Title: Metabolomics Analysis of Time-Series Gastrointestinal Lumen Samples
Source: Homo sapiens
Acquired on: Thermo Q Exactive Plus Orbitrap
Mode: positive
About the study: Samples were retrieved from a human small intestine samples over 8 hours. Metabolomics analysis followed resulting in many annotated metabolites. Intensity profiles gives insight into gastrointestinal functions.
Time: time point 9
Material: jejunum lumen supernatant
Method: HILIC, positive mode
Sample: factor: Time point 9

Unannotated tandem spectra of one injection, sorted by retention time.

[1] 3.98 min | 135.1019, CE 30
strong (>30%): 54.1962 60.2556 91.5661

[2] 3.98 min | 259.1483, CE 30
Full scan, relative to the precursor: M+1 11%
strong (>30%): 59.9346 122.9471 259.1467

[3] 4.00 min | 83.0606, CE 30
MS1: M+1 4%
strong (>30%): 83.0605
weak (<5%): 56.0499

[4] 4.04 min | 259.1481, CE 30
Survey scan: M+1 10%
strong (>30%): 110.1221 169.8214 259.1464

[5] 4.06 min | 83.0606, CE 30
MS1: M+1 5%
strong (>30%): 83.0606
weak (<5%): 56.0499

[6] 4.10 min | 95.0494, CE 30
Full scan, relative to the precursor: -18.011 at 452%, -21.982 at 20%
strong (>30%): 95.0495
medium (5-30%): 67.0545

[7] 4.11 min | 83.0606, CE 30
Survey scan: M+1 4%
strong (>30%): 83.0606
weak (<5%): 56.0499

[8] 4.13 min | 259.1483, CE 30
strong (>30%): 67.1199 74.0033 107.7160 130.8038

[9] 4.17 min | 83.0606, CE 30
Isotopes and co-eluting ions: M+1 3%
strong (>30%): 83.0606
weak (<5%): 56.0499

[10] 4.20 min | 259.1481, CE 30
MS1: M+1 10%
strong (>30%): 72.1516 259.1454
medium (5-30%): 60.0969 167.4126 193.1321

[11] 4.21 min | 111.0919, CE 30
strong (>30%): 111.0919
medium (5-30%): 70.0653

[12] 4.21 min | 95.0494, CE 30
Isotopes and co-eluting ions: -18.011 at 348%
strong (>30%): 67.0544 95.0495

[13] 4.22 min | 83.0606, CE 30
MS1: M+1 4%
strong (>30%): 83.0606
weak (<5%): 56.0499

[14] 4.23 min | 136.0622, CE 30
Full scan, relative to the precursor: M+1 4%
strong (>30%): 136.0622
weak (<5%): 83.8770

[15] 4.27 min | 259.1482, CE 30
strong (>30%): 160.0759 259.1462
medium (5-30%): 52.9278 164.1075 253.2705

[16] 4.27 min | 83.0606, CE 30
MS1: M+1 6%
strong (>30%): 83.0606
weak (<5%): 56.0499

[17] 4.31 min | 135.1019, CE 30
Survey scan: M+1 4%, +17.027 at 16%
strong (>30%): 87.8914

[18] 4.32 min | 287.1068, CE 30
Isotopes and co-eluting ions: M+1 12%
strong (>30%): 116.0710 144.1019 182.0276 242.0480 245.1279 287.1079

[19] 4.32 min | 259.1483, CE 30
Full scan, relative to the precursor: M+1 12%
strong (>30%): 160.0760 259.1451
medium (5-30%): 56.0797 69.9496

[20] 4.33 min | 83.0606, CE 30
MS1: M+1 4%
strong (>30%): 83.0606
weak (<5%): 56.0499

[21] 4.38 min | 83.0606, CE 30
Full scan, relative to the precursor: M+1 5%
strong (>30%): 83.0606
weak (<5%): 56.0499

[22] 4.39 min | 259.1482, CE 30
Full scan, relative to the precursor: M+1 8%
strong (>30%): 160.0762
medium (5-30%): 63.9668 149.0673 164.1069 259.1446

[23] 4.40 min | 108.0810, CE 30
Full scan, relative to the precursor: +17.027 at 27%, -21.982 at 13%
strong (>30%): 108.0811
weak (<5%): 80.0496

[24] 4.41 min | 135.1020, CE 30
strong (>30%): 51.9174 57.4932 71.5273 71.8350 78.3599 103.4165

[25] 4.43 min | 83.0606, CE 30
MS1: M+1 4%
strong (>30%): 83.0605
weak (<5%): 56.0499

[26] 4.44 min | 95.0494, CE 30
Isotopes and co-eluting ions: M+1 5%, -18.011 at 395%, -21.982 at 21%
strong (>30%): 95.0494
medium (5-30%): 67.0544

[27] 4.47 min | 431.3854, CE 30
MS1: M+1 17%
strong (>30%): 67.0546 81.0699 95.0853 107.0851 158.0829 228.1959 338.2611 413.2990

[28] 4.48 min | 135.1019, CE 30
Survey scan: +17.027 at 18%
strong (>30%): 53.4549 62.2059 103.8895 132.7407

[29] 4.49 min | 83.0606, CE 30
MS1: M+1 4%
strong (>30%): 83.0605
weak (<5%): 56.0498

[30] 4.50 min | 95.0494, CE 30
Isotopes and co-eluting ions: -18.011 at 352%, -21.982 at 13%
strong (>30%): 67.0545 95.0495

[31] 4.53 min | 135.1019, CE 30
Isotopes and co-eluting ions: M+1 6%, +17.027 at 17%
strong (>30%): 52.4784 57.9671 65.1993 71.6662 78.5770

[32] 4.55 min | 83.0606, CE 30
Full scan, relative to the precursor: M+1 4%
strong (>30%): 83.0606
weak (<5%): 56.0499

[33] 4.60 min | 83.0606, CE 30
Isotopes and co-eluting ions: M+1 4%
strong (>30%): 83.0606
weak (<5%): 56.0499

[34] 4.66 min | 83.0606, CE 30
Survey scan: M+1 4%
strong (>30%): 83.0606
weak (<5%): 56.0499

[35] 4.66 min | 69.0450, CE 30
strong (>30%): 69.0450

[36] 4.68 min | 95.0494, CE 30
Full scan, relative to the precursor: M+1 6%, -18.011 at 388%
strong (>30%): 95.0494
medium (5-30%): 67.0544

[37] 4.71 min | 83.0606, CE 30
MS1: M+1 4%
strong (>30%): 83.0606
weak (<5%): 56.0499

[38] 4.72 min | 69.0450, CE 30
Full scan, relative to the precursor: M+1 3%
strong (>30%): 69.0449

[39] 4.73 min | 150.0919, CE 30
strong (>30%): 108.0811 133.0764
medium (5-30%): 106.0654

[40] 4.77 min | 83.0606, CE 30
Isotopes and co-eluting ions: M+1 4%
strong (>30%): 83.0605
weak (<5%): 56.0499

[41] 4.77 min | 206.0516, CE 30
strong (>30%): 164.0407 206.0514
medium (5-30%): 165.0247
weak (<5%): 163.0332

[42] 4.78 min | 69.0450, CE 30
strong (>30%): 69.0450

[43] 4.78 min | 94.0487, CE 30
strong (>30%): 53.0391 67.0545 79.0419

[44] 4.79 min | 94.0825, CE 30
strong (>30%): 53.0391 67.0545 79.0418

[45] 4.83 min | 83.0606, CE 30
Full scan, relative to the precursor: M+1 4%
strong (>30%): 83.0606
weak (<5%): 56.0499

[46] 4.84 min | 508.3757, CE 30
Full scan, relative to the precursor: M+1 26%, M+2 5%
strong (>30%): 59.0607

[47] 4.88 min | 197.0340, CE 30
strong (>30%): 84.0445

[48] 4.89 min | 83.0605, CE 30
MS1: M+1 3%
strong (>30%): 83.0606
weak (<5%): 56.0499

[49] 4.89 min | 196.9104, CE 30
strong (>30%): 197.1736
weak (<5%): 197.1326 197.2165

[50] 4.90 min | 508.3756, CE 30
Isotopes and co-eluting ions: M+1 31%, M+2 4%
strong (>30%): 59.0607

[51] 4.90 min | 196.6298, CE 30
strong (>30%): 81.0700 84.0447 95.0858

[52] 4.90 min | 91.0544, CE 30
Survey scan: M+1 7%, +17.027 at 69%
strong (>30%): 91.0545
medium (5-30%): 65.0389

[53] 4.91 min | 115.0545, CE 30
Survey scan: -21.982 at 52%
strong (>30%): 115.0545
medium (5-30%): 72.0812
weak (<5%): 111.0157

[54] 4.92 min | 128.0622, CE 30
strong (>30%): 128.0626
weak (<5%): 55.3927 57.0339 71.8105 72.6794

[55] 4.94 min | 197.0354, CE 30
strong (>30%): 84.0444 95.0857 96.0891

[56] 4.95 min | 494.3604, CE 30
strong (>30%): 58.7590 67.8646 97.7267 149.7696 232.5906 236.4858 414.3030 494.3621

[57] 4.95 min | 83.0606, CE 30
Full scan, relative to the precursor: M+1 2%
strong (>30%): 83.0606
weak (<5%): 56.0499

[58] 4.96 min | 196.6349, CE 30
strong (>30%): 67.0545 81.0700 84.0447 95.0857

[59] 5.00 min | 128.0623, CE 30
strong (>30%): 128.0624
weak (<5%): 54.1776 65.1378 67.7226 68.6966 97.4877 124.4768

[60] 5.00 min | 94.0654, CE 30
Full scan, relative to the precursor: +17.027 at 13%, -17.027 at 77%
strong (>30%): 94.0654
weak (<5%): 53.0391

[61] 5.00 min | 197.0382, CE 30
strong (>30%): 81.0699 95.0859

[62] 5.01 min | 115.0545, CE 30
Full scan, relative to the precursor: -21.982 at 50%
strong (>30%): 115.0547
medium (5-30%): 55.9891 72.0808 107.0603

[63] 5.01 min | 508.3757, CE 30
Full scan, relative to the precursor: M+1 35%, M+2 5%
strong (>30%): 59.0607

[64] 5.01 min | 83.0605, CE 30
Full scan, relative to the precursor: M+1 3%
strong (>30%): 83.0605
weak (<5%): 56.0499

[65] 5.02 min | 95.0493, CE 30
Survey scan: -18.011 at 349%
strong (>30%): 67.0545 95.0494

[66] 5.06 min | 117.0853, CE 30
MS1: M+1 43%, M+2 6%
strong (>30%): 117.0853
medium (5-30%): 89.0903
weak (<5%): 75.0634 107.1010

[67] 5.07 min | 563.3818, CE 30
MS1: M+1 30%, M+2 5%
strong (>30%): 114.0665

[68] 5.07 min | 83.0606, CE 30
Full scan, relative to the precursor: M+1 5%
strong (>30%): 83.0606
weak (<5%): 56.0499

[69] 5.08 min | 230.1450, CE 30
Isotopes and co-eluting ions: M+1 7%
strong (>30%): 114.0665 117.0853
medium (5-30%): 230.1420

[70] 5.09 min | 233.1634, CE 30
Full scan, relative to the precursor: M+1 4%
strong (>30%): 117.0853

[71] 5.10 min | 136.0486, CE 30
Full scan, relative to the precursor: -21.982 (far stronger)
strong (>30%): 136.0221 136.0762 136.1125
medium (5-30%): 136.0621

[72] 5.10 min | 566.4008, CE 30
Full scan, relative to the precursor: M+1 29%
strong (>30%): 117.0853

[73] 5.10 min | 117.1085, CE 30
strong (>30%): 89.0903
medium (5-30%): 75.0634 107.1010

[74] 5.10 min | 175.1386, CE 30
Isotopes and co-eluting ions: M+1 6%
strong (>30%): 59.0607

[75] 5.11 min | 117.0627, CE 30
strong (>30%): 89.0903
medium (5-30%): 75.0635 107.1008 117.0601

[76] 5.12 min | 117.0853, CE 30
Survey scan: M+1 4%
strong (>30%): 117.0853
medium (5-30%): 89.0903
weak (<5%): 75.0634 107.1008

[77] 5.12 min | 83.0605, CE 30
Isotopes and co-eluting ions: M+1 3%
strong (>30%): 83.0605
weak (<5%): 56.0498

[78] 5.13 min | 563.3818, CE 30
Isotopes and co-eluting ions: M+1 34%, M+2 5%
strong (>30%): 114.0665

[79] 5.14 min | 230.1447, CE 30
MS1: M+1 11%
strong (>30%): 114.0665 117.0853
medium (5-30%): 230.1416
weak (<5%): 197.1953

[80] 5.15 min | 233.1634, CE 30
strong (>30%): 117.0853
weak (<5%): 160.0233

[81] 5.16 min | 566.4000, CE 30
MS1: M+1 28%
strong (>30%): 117.0853
medium (5-30%): 59.0608

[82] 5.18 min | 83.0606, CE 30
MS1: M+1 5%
strong (>30%): 83.0606
weak (<5%): 56.0499

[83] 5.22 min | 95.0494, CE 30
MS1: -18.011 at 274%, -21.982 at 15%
strong (>30%): 67.0546 95.0494

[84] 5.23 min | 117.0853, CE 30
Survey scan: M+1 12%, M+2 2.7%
strong (>30%): 117.0853
medium (5-30%): 89.0904
weak (<5%): 75.0635 102.9234 107.1010

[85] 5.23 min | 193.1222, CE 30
strong (>30%): 60.0560
medium (5-30%): 61.0531 61.0592
weak (<5%): 134.0801 151.1067

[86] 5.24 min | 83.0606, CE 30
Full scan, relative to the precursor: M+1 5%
strong (>30%): 83.0606
weak (<5%): 56.0499

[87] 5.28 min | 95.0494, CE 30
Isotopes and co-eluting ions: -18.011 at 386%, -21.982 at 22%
strong (>30%): 95.0493
medium (5-30%): 67.0546

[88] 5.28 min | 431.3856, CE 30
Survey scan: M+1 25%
strong (>30%): 81.0702 95.0861 147.0444 163.1343 413.2898

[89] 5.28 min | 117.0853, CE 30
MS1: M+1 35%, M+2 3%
strong (>30%): 117.0854
medium (5-30%): 89.0904
weak (<5%): 62.0874 75.1002

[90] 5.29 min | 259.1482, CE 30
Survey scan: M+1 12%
strong (>30%): 51.1285 86.4948 128.5919 259.1443

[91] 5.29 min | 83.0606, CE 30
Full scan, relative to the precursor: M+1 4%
strong (>30%): 83.0606
weak (<5%): 56.0499
